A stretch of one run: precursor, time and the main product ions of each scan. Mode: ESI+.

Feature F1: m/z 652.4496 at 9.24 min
89.0661 | 13 / 115.0802 | 22 / 117.0961 | 57 / 133.0897 | 17 / 157.1297 | 21 / 175.1361 | 18 /
177.1155 | 13 / 233.1805 | 16 / 331.2103 | 18 / 349.1888 | 17 / 389.2504 | 35 / 407.2256 | 16 /
447.2893 | 41 / 477.3114 | 17 / 505.3342 | 32 / 534.3383 | 19 / 549.3559 | 13 / 563.3804 | 31 /
621.4180 | 28 / 648.7505 | 19 / 648.9374 | 30 / 649.0911 | 91 / 649.1943 | 21 / 649.4333 | 100 /
649.7622 | 54 / 650.0978 | 26 / 650.4205 | 22 / 652.4428 | 28

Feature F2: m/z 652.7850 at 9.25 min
87.0502 | 23 / 99.0857 | 23 / 115.0798 | 29 / 117.0965 | 56 / 133.0905 | 26 / 144.0822 | 19 /
157.1266 | 19 / 175.1375 | 44 / 233.1783 | 18 / 313.2034 | 22 / 331.2112 | 17 / 349.1869 | 27 /
375.2399 | 16 / 389.2548 | 46 / 447.2930 | 51 / 448.2958 | 17 / 467.3086 | 16 / 476.3043 | 18 /
505.3313 | 51 / 563.3762 | 31 / 581.3512 | 20 / 621.4188 | 32 / 639.3989 | 23 / 649.0915 | 38 /
649.1888 | 16 / 649.4277 | 100 / 649.7639 | 64 / 650.0958 | 38

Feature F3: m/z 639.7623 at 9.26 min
87.0511 | 3 / 99.0864 | 3 / 117.0965 | 7 / 133.0898 | 3 / 157.1091 | 4 / 157.1275 | 4 /
175.1382 | 4 / 313.2019 | 6 / 363.1987 | 3 / 380.2480 | 3 / 389.2535 | 5 / 421.2440 | 3 /
425.2632 | 3 / 447.2965 | 8 / 483.3087 | 3 / 505.3349 | 5 / 563.3809 | 5 / 564.3790 | 3 /
595.3693 | 3 / 621.4219 | 5 / 636.9323 | 6 / 637.0724 | 3 / 637.1837 | 6 / 637.4316 | 22 /
637.6821 | 30 / 637.9346 | 20 / 638.1844 | 12 / 639.7604 | 100

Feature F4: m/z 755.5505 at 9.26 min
99.0861 | 47 / 115.0807 | 44 / 117.0957 | 100 / 157.1093 | 28 / 157.1275 | 35 / 175.1377 | 85 /
186.1281 | 39 / 233.1792 | 56 / 351.2336 | 26 / 371.2473 | 27 / 380.2487 | 36 / 389.2554 | 74 /
409.2696 | 53 / 409.7710 | 34 / 438.2914 | 69 / 438.7904 | 29 / 447.2962 | 69 / 467.3132 | 70 /
467.8162 | 26 / 496.3329 | 73 / 496.8336 | 27 / 505.3358 | 64 / 525.3529 | 45 / 554.3715 | 36 /
563.3781 | 59 / 621.4208 | 71 / 679.4622 | 43 / 737.5081 | 35

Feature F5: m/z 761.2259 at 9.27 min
117.0963 | 35 / 175.1376 | 35 / 186.1286 | 31 / 233.1793 | 25 / 380.2487 | 40 / 389.2541 | 38 /
409.2702 | 59 / 409.7703 | 25 / 438.2912 | 58 / 438.7917 | 34 / 447.2956 | 48 / 467.3119 | 71 /
467.8140 | 32 / 496.3327 | 48 / 496.8370 | 31 / 505.3373 | 39 / 525.3522 | 49 / 525.8571 | 26 /
554.3769 | 40 / 563.3760 | 39 / 583.3955 | 25 / 621.4195 | 36 / 679.4624 | 45 / 737.5031 | 44 /
757.5230 | 75 / 758.0228 | 100 / 758.5232 | 54 / 759.0253 | 22

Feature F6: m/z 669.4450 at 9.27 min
87.0504 | 13 / 99.0863 | 11 / 108.0916 | 8 / 117.0962 | 16 / 133.0912 | 9 / 157.1272 | 9 /
175.1377 | 18 / 186.1272 | 11 / 233.1806 | 11 / 331.2142 | 9 / 389.2497 | 11 / 417.2677 | 9 /
429.2876 | 9 / 433.2756 | 9 / 438.2902 | 7 / 447.2948 | 13 / 467.3113 | 8 / 491.3220 | 7 /
497.3231 | 8 / 505.3339 | 18 / 525.3572 | 7 / 527.3270 | 7 / 540.3599 | 7 / 540.8583 | 7 /
554.3730 | 9 / 563.3812 | 11 / 621.4213 | 9 / 669.4409 | 100

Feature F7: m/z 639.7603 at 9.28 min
99.0862 | 3 / 115.0796 | 2 / 117.0975 | 7 / 133.0901 | 4 / 175.1379 | 4 / 177.1173 | 3 /
331.2110 | 3 / 371.2483 | 4 / 380.2516 | 4 / 389.2545 | 9 / 409.2752 | 3 / 425.2636 | 3 /
438.2919 | 3 / 447.2977 | 7 / 454.2934 | 3 / 505.3346 | 5 / 506.3365 | 3 / 512.3268 | 4 /
563.3821 | 6 / 603.4148 | 2 / 621.4213 | 4 / 636.9352 | 3 / 637.1879 | 6 / 637.4370 | 19 /
637.6819 | 22 / 637.9366 | 15 / 638.1818 | 8 / 639.7623 | 100

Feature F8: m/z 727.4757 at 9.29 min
87.0499 | 15 / 99.0871 | 2 / 115.0808 | 2 / 117.0959 | 4 / 145.0914 | 2 / 157.1275 | 2 /
175.1381 | 3 / 177.1172 | 2 / 200.1291 | 1 / 203.1320 | 3 / 233.1780 | 3 / 389.2564 | 2 /
417.2509 | 2 / 447.2939 | 2 / 475.2956 | 3 / 505.3346 | 2 / 563.3787 | 2 / 621.4171 | 2 /
679.4648 | 1 / 702.7994 | 3 / 703.1336 | 4 / 703.4694 | 2 / 704.4684 | 3 / 704.9734 | 2 /
707.4634 | 2 / 709.4793 | 1 / 725.8235 | 2 / 727.4753 | 100

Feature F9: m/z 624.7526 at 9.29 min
89.0648 | 3 / 117.0964 | 7 / 133.0911 | 3 / 175.1384 | 4 / 233.1776 | 2 / 313.1976 | 3 /
331.2124 | 3 / 371.2437 | 3 / 389.2544 | 6 / 403.2525 | 3 / 409.2704 | 3 / 432.2707 | 3 /
433.2777 | 3 / 447.2953 | 9 / 461.2965 | 2 / 467.3155 | 4 / 490.3151 | 3 / 493.3025 | 3 /
505.3363 | 8 / 519.3419 | 3 / 563.3784 | 6 / 609.3769 | 3 / 621.4180 | 9 / 622.0261 | 6 /
622.4203 | 4 / 624.7517 | 100

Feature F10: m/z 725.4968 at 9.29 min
87.0502 | 100 / 89.0660 | 11 / 99.0859 | 14 / 117.0967 | 30 / 133.0913 | 21 / 157.1293 | 23 /
175.1378 | 22 / 177.1184 | 11 / 203.1320 | 34 / 233.1783 | 17 / 389.2596 | 12 / 447.2930 | 15 /
475.2868 | 14 / 621.4214 | 13 / 651.4261 | 12 / 685.2108 | 11 / 702.7883 | 14 / 703.1339 | 27 /
703.4773 | 17 / 704.4764 | 24 / 704.9729 | 16 / 721.7397 | 27 / 721.9978 | 49 / 722.1321 | 14 /
722.2440 | 40 / 722.4810 | 45 / 722.8160 | 17 / 725.4863 | 13

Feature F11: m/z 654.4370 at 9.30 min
87.0486 | 4 / 99.0866 | 7 / 115.0802 | 7 / 117.0957 | 14 / 133.0908 | 5 / 157.1265 | 7 /
175.1371 | 5 / 233.1780 | 6 / 313.2000 | 5 / 371.2465 | 4 / 389.2502 | 8 / 438.2973 | 4 /
447.2940 | 11 / 476.2919 | 5 / 491.3199 | 5 / 505.3319 | 7 / 563.3693 | 7 / 583.3852 | 4 /
621.4255 | 8 / 622.4263 | 4 / 625.0920 | 4 / 651.4354 | 7 / 651.7163 | 4 / 651.9451 | 26 /
652.1915 | 30 / 652.4443 | 32 / 652.6943 | 24 / 654.4357 | 100

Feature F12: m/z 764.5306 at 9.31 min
99.0860 | 4 / 117.0963 | 8 / 175.1378 | 5 / 186.1284 | 4 / 351.2282 | 4 / 380.2501 | 8 /
389.2548 | 8 / 409.2720 | 11 / 409.7725 | 5 / 438.2923 | 11 / 438.7931 | 6 / 447.2965 | 9 /
467.3121 | 13 / 467.8144 | 7 / 496.3337 | 10 / 496.8357 | 7 / 505.3379 | 8 / 525.3538 | 11 /
525.8568 | 5 / 554.3754 | 8 / 554.8773 | 5 / 563.3808 | 7 / 583.3948 | 5 / 583.8989 | 4 /
621.4203 | 8 / 679.4637 | 8 / 737.5043 | 9 / 764.5312 | 100

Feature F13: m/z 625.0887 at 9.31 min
89.0648 | 2 / 99.0869 | 3 / 117.0962 | 7 / 133.0928 | 3 / 157.1262 | 5 / 175.1370 | 4 /
186.1283 | 3 / 313.2007 | 4 / 331.2151 | 3 / 345.2106 | 3 / 377.2211 | 3 / 389.2528 | 9 /
409.2668 | 4 / 432.2769 | 4 / 438.2901 | 4 / 438.7929 | 3 / 447.2988 | 9 / 458.3168 | 2 /
461.2960 | 4 / 493.3010 | 2 / 505.3346 | 7 / 506.3427 | 3 / 563.3773 | 4 / 564.3850 | 3 /
621.4146 | 5 / 622.0327 | 8 / 622.4313 | 3 / 625.0864 | 100

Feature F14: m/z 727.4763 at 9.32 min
87.0497 | 13 / 99.0855 | 3 / 103.0451 | 2 / 117.0958 | 6 / 133.0899 | 3 / 175.1376 | 3 /
203.1345 | 4 / 233.1804 | 3 / 331.2114 | 2 / 341.1950 | 2 / 447.2944 | 3 / 469.2917 | 2 /
477.2991 | 3 / 505.3341 | 2 / 563.3790 | 3 / 673.4475 | 3 / 673.7788 | 3 / 674.1157 | 2 /
679.4585 | 2 / 685.4576 | 2 / 697.4435 | 2 / 702.8033 | 6 / 703.1365 | 5 / 703.4742 | 4 /
704.4733 | 4 / 704.9691 | 3 / 725.4951 | 3 / 727.4770 | 100

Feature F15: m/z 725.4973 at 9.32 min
87.0496 | 100 / 99.0848 | 30 / 117.0959 | 48 / 133.0921 | 27 / 175.1398 | 25 / 203.1350 | 25 /
233.1763 | 34 / 389.2555 | 20 / 505.3401 | 21 / 673.7933 | 23 / 674.1152 | 22 / 685.2150 | 21 /
685.4587 | 25 / 702.8073 | 48 / 703.1331 | 44 / 703.4744 | 49 / 703.8010 | 19 / 704.4753 | 23 /
704.9719 | 20 / 721.7381 | 63 / 721.7955 | 31 / 721.9894 | 90 / 722.1387 | 46 / 722.2391 | 80 /
722.4898 | 50 / 722.7476 | 23 / 722.8115 | 28 / 723.1467 | 37

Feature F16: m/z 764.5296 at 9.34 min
99.0864 | 4 / 117.0958 | 8 / 175.1375 | 5 / 186.1292 | 5 / 371.2455 | 4 / 380.2495 | 9 /
389.2549 | 6 / 409.2706 | 10 / 409.7731 | 4 / 438.2914 | 12 / 438.7936 | 5 / 447.2957 | 9 /
467.3127 | 11 / 467.8135 | 6 / 496.3326 | 13 / 496.8337 | 6 / 505.3367 | 7 / 525.3554 | 10 /
525.8546 | 5 / 554.3751 | 6 / 554.8766 | 5 / 563.3779 | 6 / 583.3959 | 6 / 612.4167 | 4 /
621.4208 | 7 / 679.4629 | 8 / 737.5039 | 9 / 764.5299 | 100

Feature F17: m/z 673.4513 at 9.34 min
87.0500 | 4 / 89.0647 | 4 / 99.0870 | 7 / 108.0914 | 5 / 117.0961 | 10 / 133.0899 | 4 /
175.1368 | 9 / 233.1797 | 5 / 389.2531 | 6 / 409.2632 | 4 / 410.2582 | 4 / 419.2675 | 4 /
438.2892 | 5 / 447.2907 | 6 / 460.3019 | 5 / 467.3132 | 4 / 496.3298 | 5 / 505.3330 | 7 /
525.3521 | 5 / 563.3786 | 6 / 621.4160 | 5 / 651.4240 | 4 / 669.9374 | 7 / 670.4370 | 10 /
670.9514 | 4 / 671.9356 | 6 / 673.4510 | 100

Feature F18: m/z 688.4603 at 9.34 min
87.0501 | 3 / 99.0860 | 3 / 117.0965 | 7 / 175.1374 | 5 / 233.1806 | 3 / 331.2144 | 2 /
389.2526 | 3 / 393.2114 | 3 / 409.2765 | 2 / 411.2525 | 3 / 438.2910 | 3 / 440.2709 | 2 /
447.2899 | 5 / 505.3366 | 6 / 527.3298 | 3 / 556.3578 | 3 / 563.3771 | 6 / 621.4165 | 4 /
674.4546 | 3 / 679.4590 | 3 / 684.9631 | 23 / 685.2132 | 36 / 685.4618 | 32 / 685.7133 | 16 /
685.9655 | 12 / 686.2145 | 7 / 686.4605 | 4 / 688.4590 | 100

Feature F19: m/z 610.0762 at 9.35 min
99.0856 | 4 / 117.0958 | 4 / 133.0917 | 3 / 157.1264 | 3 / 175.1384 | 4 / 313.1956 | 4 /
331.2125 | 3 / 381.2418 | 3 / 389.2547 | 7 / 390.2521 | 2 / 391.2341 | 3 / 410.2602 | 4 /
438.2858 | 3 / 439.7783 | 2 / 447.2947 | 11 / 448.2951 | 3 / 449.2758 | 5 / 468.3023 | 3 /
496.3262 | 2 / 497.8230 | 3 / 503.3199 | 3 / 505.3376 | 4 / 506.3419 | 2 / 507.3248 | 2 /
563.3740 | 3 / 565.3589 | 3 / 610.0739 | 100

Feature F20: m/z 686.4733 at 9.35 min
89.0645 | 9 / 99.0866 | 14 / 117.0969 | 24 / 133.0907 | 13 / 157.1268 | 9 / 175.1373 | 9 /
177.1159 | 13 / 186.1286 | 10 / 331.2124 | 9 / 389.2527 | 15 / 393.2101 | 10 / 438.2914 | 11 /
447.2919 | 27 / 496.3336 | 10 / 505.3343 | 24 / 525.3539 | 11 / 563.3723 | 18 / 567.3347 | 9 /
621.4188 | 19 / 679.4607 | 18 / 682.7836 | 18 / 683.1158 | 53 / 683.4471 | 74 / 683.7855 | 32 /
684.1266 | 17 / 684.4647 | 18 / 684.7224 | 24 / 684.9617 | 100

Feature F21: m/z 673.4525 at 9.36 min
99.0857 | 4 / 115.0802 | 5 / 117.0961 | 7 / 133.0911 | 4 / 157.1268 | 4 / 175.1371 | 11 /
186.1274 | 4 / 233.1804 | 5 / 313.2020 | 4 / 331.2107 | 4 / 349.1856 | 4 / 380.2470 | 4 /
389.2508 | 8 / 409.2707 | 7 / 438.2948 | 4 / 447.2947 | 8 / 467.3033 | 4 / 491.3190 | 3 /
496.3331 | 5 / 505.3311 | 8 / 554.3726 | 4 / 563.3768 | 7 / 621.4178 | 7 / 639.3968 | 3 /
669.9380 | 6 / 670.4361 | 5 / 671.4510 | 3 / 673.4484 | 100

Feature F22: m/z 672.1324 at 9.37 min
99.0870 | 20 / 115.0798 | 16 / 117.0964 | 38 / 133.0909 | 20 / 157.1263 | 27 / 175.1362 | 27 /
233.1798 | 17 / 380.2506 | 19 / 389.2496 | 41 / 407.2247 | 16 / 409.2669 | 21 / 418.2575 | 16 /
438.2900 | 21 / 447.2899 | 44 / 467.3104 | 20 / 483.3143 | 16 / 505.3336 | 34 / 525.3472 | 16 /
554.3746 | 17 / 563.3759 | 32 / 621.4189 | 20 / 668.4408 | 20 / 668.7751 | 80 / 669.1088 | 52 /
669.4371 | 100 / 669.9374 | 44 / 670.4383 | 26

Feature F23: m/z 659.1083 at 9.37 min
99.0860 | 4 / 115.0796 | 4 / 117.0968 | 7 / 133.0914 | 3 / 157.1294 | 3 / 175.1378 | 6 /
177.1169 | 3 / 371.2438 | 3 / 389.2531 | 4 / 409.2657 | 4 / 424.2763 | 3 / 431.2824 | 3 /
432.2748 | 3 / 433.2779 | 3 / 435.2566 | 3 / 438.2879 | 4 / 439.2850 | 3 / 445.2820 | 3 /
447.2967 | 6 / 467.3078 | 3 / 468.3047 | 3 / 505.3360 | 4 / 537.3289 | 3 / 563.3804 | 6 /
621.4187 | 4 / 659.1082 | 100

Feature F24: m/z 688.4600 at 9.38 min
87.0497 | 4 / 99.0862 | 4 / 117.0960 | 6 / 133.0913 | 4 / 157.1278 | 6 / 175.1354 | 5 /
380.2482 | 4 / 389.2504 | 7 / 411.2481 | 4 / 440.2691 | 6 / 447.2935 | 9 / 498.3016 | 4 /
498.8085 | 4 / 505.3359 | 7 / 563.3768 | 5 / 621.4192 | 9 / 674.2037 | 6 / 674.4589 | 3 /
679.4626 | 6 / 683.4226 | 4 / 684.9619 | 25 / 685.2140 | 49 / 685.4612 | 47 / 685.7143 | 24 /
685.9648 | 12 / 686.2159 | 8 / 686.4550 | 3 / 688.4598 | 100

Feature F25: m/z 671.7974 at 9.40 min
87.0494 | 14 / 117.0964 | 37 / 157.1076 | 12 / 157.1267 | 26 / 175.1371 | 32 / 177.1168 | 14 /
233.1767 | 13 / 313.2015 | 12 / 351.2280 | 14 / 389.2500 | 21 / 409.2714 | 13 / 438.2920 | 14 /
447.2967 | 25 / 467.3116 | 16 / 496.3351 | 13 / 505.3360 | 24 / 525.3597 | 18 / 554.3728 | 17 /
554.8766 | 12 / 563.3749 | 15 / 639.3934 | 12 / 668.1062 | 40 / 668.4402 | 100 / 668.7740 | 94 /
669.1054 | 33 / 669.4327 | 65 / 669.9340 | 36

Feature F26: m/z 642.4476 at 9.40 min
89.0678 | 15 / 99.0854 | 13 / 117.0969 | 23 / 157.1271 | 19 / 175.1384 | 22 / 186.1305 | 14 /
233.1776 | 13 / 377.2146 | 19 / 389.2549 | 26 / 403.2518 | 15 / 447.2949 | 31 / 461.2979 | 16 /
490.3126 | 13 / 491.3224 | 13 / 505.3370 | 25 / 519.3369 | 15 / 549.3593 | 13 / 563.3784 | 20 /
621.4178 | 17 / 638.9246 | 15 / 639.0908 | 71 / 639.1660 | 32 / 639.4200 | 100 / 639.6733 | 19 /
639.7634 | 38 / 640.0896 | 23 / 640.4110 | 65 / 640.9240 | 39

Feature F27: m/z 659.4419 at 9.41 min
89.0648 | 4 / 115.0801 | 5 / 117.0961 | 16 / 157.1257 | 4 / 175.1390 | 7 / 186.1288 | 7 /
233.1785 | 7 / 313.2022 | 5 / 363.2007 | 5 / 380.2513 | 6 / 389.2581 | 8 / 409.2695 | 5 /
425.2688 | 5 / 431.2817 | 5 / 433.2764 | 4 / 438.2900 | 7 / 447.2936 | 8 / 454.2854 | 5 /
467.3109 | 7 / 483.3105 | 5 / 505.3342 | 12 / 506.3403 | 4 / 525.3548 | 5 / 554.3745 | 4 /
563.3819 | 6 / 621.4232 | 7 / 653.4052 | 4 / 659.4407 | 100

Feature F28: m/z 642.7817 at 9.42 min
117.0957 | 33 / 133.0911 | 22 / 157.1078 | 13 / 157.1269 | 17 / 175.1376 | 24 / 177.1171 | 12 /
371.2431 | 14 / 377.2201 | 20 / 380.2512 | 13 / 389.2537 | 26 / 409.2731 | 18 / 429.2863 | 13 /
447.2949 | 31 / 491.3149 | 16 / 505.3369 | 28 / 548.3559 | 12 / 563.3821 | 21 / 609.3871 | 18 /
621.4182 | 21 / 639.0867 | 43 / 639.1738 | 12 / 639.4209 | 100 / 639.6648 | 13 / 639.7613 | 71 /
640.1008 | 19 / 640.4108 | 54 / 640.9168 | 56 / 641.1874 | 35

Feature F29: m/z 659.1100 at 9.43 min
89.0649 | 4 / 117.0963 | 11 / 133.0909 | 3 / 157.1262 | 4 / 175.1379 | 8 / 186.1284 | 4 /
313.2037 | 5 / 331.2119 | 4 / 380.2499 | 4 / 389.2571 | 7 / 403.2473 | 4 / 409.2696 | 9 /
432.2791 | 4 / 438.2911 | 4 / 438.7901 | 3 / 447.2968 | 8 / 460.3044 | 5 / 461.2939 | 3 /
467.3165 | 4 / 496.3290 | 4 / 505.3347 | 6 / 519.3361 | 4 / 525.3566 | 4 / 525.8560 | 5 /
548.3546 | 4 / 563.3787 | 7 / 621.4164 | 7 / 659.1094 | 100

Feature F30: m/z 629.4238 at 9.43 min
117.0959 | 7 / 133.0929 | 3 / 233.1801 | 3 / 313.2013 | 3 / 331.2133 | 3 / 389.2546 | 5 /
391.2354 | 3 / 409.2723 | 3 / 410.2603 | 3 / 438.2928 | 3 / 439.2773 | 3 / 447.2930 | 10 /
449.2759 | 3 / 468.2997 | 3 / 497.3147 | 3 / 505.3343 | 5 / 563.3823 | 5 / 564.3823 | 3 /
565.3591 | 3 / 621.4204 | 4 / 623.4092 | 3 / 626.4243 | 12 / 626.6743 | 19 / 626.9261 | 12 /
627.1805 | 9 / 627.4262 | 3 / 627.9069 | 7 / 629.4233 | 100

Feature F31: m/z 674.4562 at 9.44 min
99.0859 | 7 / 117.0963 | 13 / 133.0916 | 7 / 157.1268 | 16 / 175.1377 | 11 / 233.1804 | 8 /
371.2420 | 7 / 380.2458 | 8 / 389.2492 | 12 / 409.2694 | 7 / 438.2937 | 12 / 438.7964 | 10 /
447.2964 | 17 / 467.3175 | 8 / 467.8146 | 8 / 489.3248 | 7 / 496.3336 | 14 / 505.3328 | 7 /
525.3519 | 10 / 554.3741 | 11 / 554.8774 | 8 / 583.4006 | 7 / 599.3907 | 7 / 621.4152 | 7 /
652.4517 | 6 / 674.4595 | 100

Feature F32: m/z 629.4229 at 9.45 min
117.0961 | 4 / 175.1381 | 4 / 233.1787 | 4 / 313.2005 | 3 / 331.2122 | 3 / 380.2508 | 3 /
381.2392 | 4 / 389.2525 | 6 / 391.2384 | 2 / 410.2558 | 3 / 439.2805 | 3 / 447.2953 | 7 /
449.2752 | 2 / 467.3156 | 2 / 468.3028 | 2 / 505.3343 | 5 / 526.3429 | 2 / 563.3805 | 6 /
565.3591 | 2 / 621.4189 | 4 / 623.4017 | 3 / 626.4259 | 11 / 626.6771 | 13 / 626.9308 | 6 /
627.1755 | 5 / 627.4295 | 3 / 627.9092 | 6 / 629.4235 | 100

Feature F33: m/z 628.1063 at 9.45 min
99.0860 | 24 / 117.0968 | 31 / 133.0919 | 19 / 175.1388 | 29 / 186.1291 | 19 / 380.2506 | 25 /
389.2533 | 51 / 391.2349 | 24 / 410.2627 | 17 / 439.2774 | 22 / 447.2971 | 35 / 449.2752 | 30 /
468.3029 | 21 / 497.3298 | 20 / 505.3357 | 48 / 506.3416 | 26 / 526.3414 | 18 / 563.3716 | 24 /
621.4183 | 27 / 623.3958 | 17 / 624.4126 | 29 / 624.7509 | 87 / 625.0824 | 51 / 625.4193 | 42 /
626.4265 | 100

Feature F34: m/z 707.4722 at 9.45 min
99.0854 | 3 / 115.0798 | 5 / 117.0956 | 7 / 133.0912 | 5 / 157.1292 | 4 / 166.0949 | 3 /
175.1366 | 6 / 381.2393 | 3 / 389.2526 | 4 / 393.2059 | 3 / 409.2692 | 3 / 429.2824 | 3 /
440.2681 | 3 / 447.2952 | 4 / 469.2861 | 3 / 496.3314 | 3 / 498.3190 | 3 / 505.3334 | 5 /
540.3635 | 3 / 548.3529 | 3 / 563.3723 | 5 / 607.3988 | 3 / 621.4162 | 5 / 665.4406 | 3 /
679.4662 | 5 / 695.4592 | 3 / 705.4673 | 4 / 707.4725 | 100

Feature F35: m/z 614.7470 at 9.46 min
99.0858 | 2 / 117.0954 | 4 / 157.1054 | 2 / 175.1356 | 2 / 186.1305 | 3 / 233.1767 | 3 /
255.1621 | 2 / 313.2012 | 3 / 380.2517 | 2 / 388.2466 | 2 / 389.2502 | 5 / 405.2488 | 3 /
447.2977 | 7 / 463.2917 | 3 / 475.3045 | 2 / 505.3378 | 4 / 521.3396 | 2 / 563.3726 | 2 /
579.3684 | 3 / 593.3871 | 2 / 611.3967 | 5 / 611.8892 | 5 / 612.3958 | 3 / 614.7473 | 100

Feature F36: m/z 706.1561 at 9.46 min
87.0482 | 20 / 99.0873 | 19 / 115.0800 | 31 / 117.0956 | 61 / 133.0918 | 31 / 157.1278 | 18 /
175.1374 | 41 / 177.1182 | 20 / 233.1794 | 24 / 371.2403 | 23 / 389.2526 | 31 / 438.2889 | 17 /
447.2930 | 41 / 468.3034 | 19 / 489.3235 | 17 / 496.3267 | 17 / 505.3387 | 29 / 525.3516 | 19 /
554.3730 | 19 / 563.3748 | 28 / 564.3870 | 17 / 621.4156 | 32 / 679.4646 | 21 / 702.4596 | 37 /
702.7990 | 75 / 703.1329 | 100 / 703.4668 | 27 / 704.4730 | 31

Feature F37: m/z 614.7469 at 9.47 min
87.0495 | 2 / 115.0814 | 3 / 117.0972 | 4 / 133.0902 | 2 / 175.1373 | 5 / 233.1774 | 2 /
331.2128 | 3 / 347.2091 | 3 / 359.2242 | 2 / 388.2467 | 2 / 389.2530 | 5 / 405.2459 | 3 /
417.2648 | 3 / 438.2910 | 2 / 446.2926 | 3 / 447.2962 | 6 / 475.3107 | 4 / 505.3398 | 4 /
521.3364 | 2 / 563.3735 | 4 / 579.3737 | 3 / 611.3898 | 5 / 611.8960 | 7 / 612.4003 | 5 /
612.8884 | 2 / 614.7468 | 100

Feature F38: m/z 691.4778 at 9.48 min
87.0501 | 16 / 89.0665 | 14 / 115.0804 | 14 / 117.0975 | 27 / 133.0910 | 18 / 157.1107 | 14 /
175.1376 | 24 / 197.1211 | 14 / 233.1803 | 17 / 313.2008 | 12 / 389.2516 | 15 / 447.2913 | 36 /
505.3272 | 22 / 519.3276 | 13 / 563.3782 | 29 / 621.4199 | 24 / 639.3959 | 14 / 679.4674 | 15 /
687.7857 | 51 / 688.1248 | 63 / 688.4583 | 100 / 688.7200 | 46 / 688.7906 | 39 / 688.9671 | 31 /
689.1185 | 24 / 689.2184 | 19 / 689.4575 | 24 / 691.4708 | 37

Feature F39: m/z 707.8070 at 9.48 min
87.0508 | 4 / 89.0655 | 3 / 115.0815 | 5 / 117.0970 | 10 / 133.0907 | 4 / 144.0818 | 3 /
157.1243 | 4 / 166.0966 | 3 / 175.1393 | 5 / 186.1276 | 3 / 215.1506 | 3 / 233.1779 | 4 /
389.2518 | 6 / 393.2141 | 3 / 402.2601 | 4 / 411.2452 | 3 / 447.2923 | 8 / 469.7942 | 3 /
505.3358 | 5 / 556.3619 | 3 / 563.3778 | 6 / 585.3765 | 4 / 621.4198 | 5 / 679.4570 | 3 /
704.4659 | 5 / 704.9722 | 7 / 705.4895 | 4 / 707.8066 | 100

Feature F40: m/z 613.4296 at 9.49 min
133.0924 | 18 / 157.1078 | 19 / 233.1781 | 20 / 331.2134 | 19 / 380.2469 | 21 / 388.2503 | 40 /
389.2540 | 56 / 405.2466 | 32 / 409.2711 | 17 / 417.2669 | 23 / 438.2939 | 19 / 446.2889 | 21 /
447.2952 | 56 / 463.2938 | 22 / 477.3036 | 21 / 505.3334 | 56 / 521.3290 | 23 / 540.8555 | 17 /
563.3743 | 38 / 579.3707 | 19 / 609.7434 | 21 / 610.0725 | 48 / 610.4094 | 31 / 611.3945 | 100 /
611.8917 | 75

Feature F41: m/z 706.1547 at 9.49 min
89.0652 | 18 / 99.0862 | 17 / 115.0818 | 21 / 117.0965 | 41 / 133.0903 | 25 / 157.1271 | 25 /
175.1379 | 33 / 233.1810 | 19 / 313.2031 | 18 / 381.2449 | 22 / 389.2525 | 34 / 393.2123 | 23 /
409.2664 | 20 / 438.2924 | 18 / 440.2699 | 18 / 447.2939 | 38 / 467.3090 | 17 / 498.3159 | 20 /
505.3328 | 33 / 563.3796 | 34 / 621.4196 | 26 / 679.4637 | 25 / 683.4203 | 19 / 702.4698 | 52 /
702.7974 | 63 / 703.1335 | 70 / 703.4661 | 30 / 704.4728 | 100

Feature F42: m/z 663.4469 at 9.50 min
117.0956 | 6 / 133.0894 | 3 / 157.1282 | 3 / 175.1359 | 4 / 233.1804 | 3 / 313.2030 | 3 /
380.2476 | 3 / 388.2469 | 3 / 389.2545 | 4 / 405.2504 | 3 / 409.2733 | 3 / 438.2860 | 5 /
447.2904 | 5 / 460.3021 | 3 / 461.2911 | 4 / 467.3102 | 3 / 490.3181 | 4 / 496.3321 | 3 /
496.8375 | 3 / 504.3285 | 3 / 505.3330 | 4 / 525.3480 | 3 / 554.3762 | 4 / 583.3942 | 3 /
621.4133 | 4 / 637.4185 | 3 / 661.4511 | 3 / 663.4457 | 100

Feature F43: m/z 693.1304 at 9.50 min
89.0656 | 3 / 117.0948 | 5 / 133.0919 | 3 / 157.1279 | 3 / 175.1390 | 4 / 177.1174 | 2 /
233.1794 | 3 / 313.2026 | 2 / 331.2046 | 3 / 380.2508 | 2 / 389.2524 | 6 / 407.2353 | 2 /
418.2515 | 2 / 438.2916 | 2 / 447.2941 | 9 / 467.3130 | 3 / 497.3289 | 2 / 505.3282 | 8 /
563.3757 | 6 / 607.4071 | 3 / 621.4142 | 5 / 674.2035 | 3 / 674.4539 | 3 / 679.4615 | 3 /
690.4711 | 4 / 690.9692 | 2 / 691.4749 | 6 / 693.1310 | 100

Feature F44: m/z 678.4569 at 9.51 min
117.0967 | 7 / 133.0916 | 3 / 157.1271 | 3 / 175.1372 | 4 / 233.1798 | 4 / 380.2489 | 2 /
389.2544 | 4 / 409.2689 | 3 / 438.2925 | 4 / 447.2906 | 6 / 454.2894 | 2 / 496.3297 | 3 /
505.3391 | 4 / 525.3570 | 2 / 541.3535 | 2 / 563.3776 | 3 / 621.4152 | 5 / 622.4231 | 2 /
653.4150 | 2 / 674.6987 | 3 / 674.9534 | 8 / 675.2088 | 3 / 675.4469 | 17 / 675.6898 | 4 /
675.9481 | 14 / 676.4536 | 5 / 676.9565 | 3 / 678.4554 | 100

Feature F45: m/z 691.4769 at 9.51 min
115.0814 | 20 / 117.0952 | 41 / 133.0906 | 20 / 157.1282 | 18 / 175.1387 | 28 / 331.2066 | 17 /
380.2500 | 17 / 389.2501 | 29 / 407.2222 | 18 / 409.2702 | 23 / 447.2916 | 41 / 505.3329 | 41 /
506.3341 | 18 / 523.3103 | 19 / 563.3742 | 33 / 621.4131 | 29 / 674.2028 | 19 / 679.4590 | 28 /
687.7863 | 63 / 688.1249 | 90 / 688.4619 | 100 / 688.7173 | 74 / 688.7877 | 36 / 688.9666 | 51 /
689.1301 | 20 / 689.2161 | 30 / 689.4575 | 33 / 691.4731 | 37

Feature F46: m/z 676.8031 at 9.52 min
117.0957 | 17 / 133.0918 | 6 / 175.1368 | 9 / 255.1620 | 5 / 389.2532 | 8 / 421.2433 | 6 /
438.2916 | 8 / 447.2946 | 15 / 496.3343 | 7 / 505.3345 | 10 / 563.3758 | 9 / 621.4230 | 10 /
653.4088 | 6 / 663.1951 | 7 / 673.1107 | 16 / 673.4481 | 31 / 673.7126 | 13 / 673.7808 | 20 /
673.9565 | 66 / 674.1177 | 12 / 674.2062 | 100 / 674.4550 | 77 / 674.7057 | 42 / 674.7809 | 5 /
674.9539 | 22 / 675.2108 | 10

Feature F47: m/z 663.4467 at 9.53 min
117.0962 | 5 / 133.0896 | 3 / 157.1262 | 3 / 175.1366 | 4 / 186.1274 | 3 / 313.2041 | 2 /
377.2159 | 3 / 380.2509 | 3 / 389.2536 | 4 / 403.2558 | 3 / 409.2709 | 5 / 431.2785 | 4 /
432.2778 | 3 / 435.2548 | 3 / 438.2894 | 3 / 447.2946 | 6 / 461.2915 | 3 / 467.3061 | 3 /
489.3226 | 3 / 490.3132 | 3 / 496.3317 | 3 / 505.3343 | 4 / 519.3325 | 2 / 548.3588 | 3 /
563.3767 | 4 / 621.4183 | 5 / 661.4437 | 2 / 663.4447 | 100

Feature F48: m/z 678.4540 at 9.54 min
117.0952 | 4 / 133.0909 | 3 / 157.1280 | 2 / 175.1365 | 3 / 186.1292 | 3 / 305.1589 | 3 /
313.2048 | 2 / 380.2529 | 3 / 389.2514 | 7 / 396.2447 | 2 / 409.2685 | 3 / 425.2635 | 3 /
438.2845 | 3 / 447.2935 | 7 / 467.3141 | 3 / 479.2856 | 2 / 496.8363 | 2 / 505.3371 | 4 /
506.3388 | 2 / 512.3243 | 2 / 563.3767 | 5 / 621.4121 | 4 / 674.7072 | 5 / 674.9585 | 7 /
675.4493 | 13 / 675.9471 | 9 / 676.4552 | 4 / 678.4543 | 100

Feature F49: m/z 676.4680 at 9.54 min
117.0973 | 13 / 175.1369 | 11 / 233.1780 | 6 / 351.2311 | 7 / 371.2445 | 8 / 380.2504 | 6 /
389.2514 | 10 / 409.2684 | 10 / 421.2451 | 6 / 438.2890 | 7 / 447.2935 | 14 / 467.3138 | 8 /
505.3342 | 13 / 563.3727 | 12 / 621.4155 | 8 / 653.4084 | 8 / 662.9471 | 6 / 672.7786 | 9 /
673.1109 | 54 / 673.4472 | 44 / 673.7061 | 17 / 673.7791 | 20 / 673.9553 | 68 / 674.1149 | 11 /
674.2051 | 100 / 674.4547 | 68 / 674.7051 | 52 / 674.9575 | 22

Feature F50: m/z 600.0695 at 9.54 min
89.0652 | 2 / 90.9815 | 2 / 117.0951 | 4 / 158.9673 | 3 / 175.1362 | 2 / 215.1459 | 2 /
226.9550 | 5 / 233.1806 | 2 / 313.1993 | 2 / 331.2125 | 2 / 336.0707 | 2 / 351.2264 | 2 /
371.2425 | 2 / 389.2538 | 4 / 395.2645 | 2 / 429.2831 | 2 / 431.2779 | 4 / 438.2878 | 2 /
447.2914 | 3 / 467.3111 | 2 / 496.3186 | 2 / 505.3369 | 2 / 563.3789 | 4 / 593.3913 | 2 /
596.9008 | 2 / 600.0699 | 100

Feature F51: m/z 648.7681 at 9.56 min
99.0863 | 3 / 117.0955 | 4 / 133.0900 | 4 / 175.1357 | 4 / 313.1993 | 3 / 380.2467 | 3 /
389.2525 | 7 / 391.2340 | 4 / 409.2676 | 3 / 410.2610 | 4 / 438.2916 | 3 / 447.2939 | 8 /
467.3077 | 3 / 468.3032 | 3 / 497.3226 | 3 / 505.3364 | 5 / 525.3524 | 3 / 526.3436 | 3 /
554.3650 | 3 / 563.3763 | 5 / 565.3624 | 3 / 621.4196 | 5 / 623.4021 | 4 / 646.4254 | 5 /
646.9357 | 3 / 648.7673 | 100

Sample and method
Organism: Mus musculus
Acquired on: impact
Study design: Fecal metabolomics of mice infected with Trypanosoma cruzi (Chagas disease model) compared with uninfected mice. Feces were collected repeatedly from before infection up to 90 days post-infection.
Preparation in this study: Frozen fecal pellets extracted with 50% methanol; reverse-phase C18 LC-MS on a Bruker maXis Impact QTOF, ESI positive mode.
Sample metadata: material: feces; time: day 14 post-infection; health: Chagas disease (infected); infection phase: post; treatment: Trypanosoma cruzi infection (CL+Luc); latitude and longitude as deposited: 32.84 N, 117.26 W; extract: 50% methanol; method: LC-MS C18 positive ESI, maXis Impact
Repository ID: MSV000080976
